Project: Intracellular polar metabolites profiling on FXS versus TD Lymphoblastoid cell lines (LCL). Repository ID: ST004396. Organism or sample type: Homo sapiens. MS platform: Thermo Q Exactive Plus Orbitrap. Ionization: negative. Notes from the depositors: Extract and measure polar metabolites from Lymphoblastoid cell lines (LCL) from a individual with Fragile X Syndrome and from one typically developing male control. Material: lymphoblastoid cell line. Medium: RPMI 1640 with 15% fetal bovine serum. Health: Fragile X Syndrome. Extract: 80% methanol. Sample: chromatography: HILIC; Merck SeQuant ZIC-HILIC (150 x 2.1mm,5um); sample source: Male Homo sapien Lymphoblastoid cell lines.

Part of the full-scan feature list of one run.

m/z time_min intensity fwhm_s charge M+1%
84.008 4.88 4.7e5 7 - -
89.023 4.90 2.2e6 40 - -
166.053 5.02 9.5e5 20 - -
123.044 5.02 9.0e5 9 - -
82.028 5.02 6.8e5 72 - -
136.050 5.05 4.5e5 10 - -
89.023 5.07 5.2e7 6 - -
160.061 5.07 1.4e6 14 1 7
94.979 5.09 1.6e6 50 - -
121.028 5.09 6.5e5 10 - -
91.039 5.09 5.1e5 25 - -
176.046 5.12 1.0e6 16 - -
187.041 5.14 1.7e6 12 1 7
89.023 5.19 7.7e7 9 1 3
94.979 5.19 1.7e6 22 - -
146.045 5.19 6.5e5 13 1 6
123.044 5.21 9.3e5 4 - -
132.056 5.24 2.3e6 16 1 8
166.053 5.24 9.0e5 14 - -
130.040 5.24 7.6e5 14 - -
120.056 5.24 7.4e5 9 - -
105.045 5.24 6.5e5 16 - -
147.067 5.24 5.1e5 6 - -
157.122 5.29 5.7e6 30 - -
130.086 5.29 2.2e6 16 - -
84.008 5.29 5.4e5 29 - -
89.026 5.31 4.3e5 16 - -
146.965 5.34 3.0e6 16 - -
128.034 5.36 1.0e6 6 - -
209.949 5.38 2.3e6 9 1 12
123.044 5.38 9.1e5 6 - -
136.051 5.38 5.4e5 13 - -
89.023 5.41 3.1e7 12 - -
243.899 5.41 6.3e5 6 - -
92.024 5.41 6.2e5 95 - -
73.028 5.41 6.2e5 7 - -
129.037 5.46 7.3e5 6 - -
130.086 5.53 2.2e6 7 - -
217.083 5.53 8.2e5 16 1 9
106.040 5.55 9.0e6 7 1 6
107.035 5.55 4.6e6 7 - -
109.039 5.55 2.4e6 11 - -
145.051 5.55 2.3e6 9 1 7
83.024 5.55 2.3e6 27 - -
132.056 5.55 2.1e6 7 - -
131.035 5.55 1.1e6 7 - -
91.029 5.55 1.0e6 30 1 5
148.051 5.55 9.5e5 7 - -
213.012 5.55 8.9e5 13 1 6
134.035 5.55 8.4e5 7 - -
171.067 5.55 8.4e5 7 - -
157.051 5.55 8.3e5 7 - -
82.028 5.55 8.2e5 13 - -
136.050 5.55 7.6e5 11 - -
120.056 5.55 7.4e5 7 - -
118.040 5.55 7.3e5 7 - -
122.035 5.55 7.2e5 6 - -
186.078 5.55 7.2e5 6 - -
163.062 5.55 7.1e5 7 - -
121.051 5.55 7.0e5 7 - -
159.067 5.55 6.6e5 7 - -
133.051 5.55 6.4e5 7 - -
130.040 5.55 5.2e5 6 - -
150.066 5.55 5.2e5 14 - -
124.050 5.55 5.1e5 7 - -
111.019 5.55 4.8e5 14 - -
175.062 5.55 4.7e5 10 - -
121.040 5.55 4.5e5 188 - -
110.035 5.55 4.2e5 13 - -
143.107 5.58 6.0e5 13 - -
150.016 5.58 5.6e5 21 - -
84.008 5.58 5.0e5 10 - -
128.034 5.60 8.0e7 14 1 6
89.023 5.60 1.6e7 7 - -
157.122 5.60 6.0e6 14 - -
122.024 5.60 4.6e6 130 - -
130.086 5.60 2.7e6 6 1 8
94.979 5.60 1.7e6 10 - -
121.028 5.60 6.6e5 23 - -
257.078 5.60 6.7e5 10 1 12
279.060 5.65 1.4e6 12 1 13
132.055 5.65 1.1e6 6 - -
126.904 5.67 6.0e5 7 - -
93.033 5.69 1.3e6 14 - -
132.056 5.69 9.9e5 7 - -
123.044 5.72 9.5e5 19 - -
89.023 5.74 1.1e7 10 - -
166.053 5.77 9.1e5 7 - -
148.043 5.77 4.7e5 13 - -
121.028 5.84 6.7e5 14 - -
89.023 5.89 1.2e7 12 - -
157.122 5.89 6.0e6 19 - -
129.091 5.89 1.4e6 193 1 10
93.033 5.89 1.3e6 10 - -
143.107 5.89 5.8e5 72 - -
98.023 5.91 6.0e5 14 - -
84.008 5.91 5.2e5 6 - -
146.045 5.93 1.2e7 16 1 5
116.034 5.93 8.6e5 13 1 5
94.979 6.03 1.8e6 20 - -
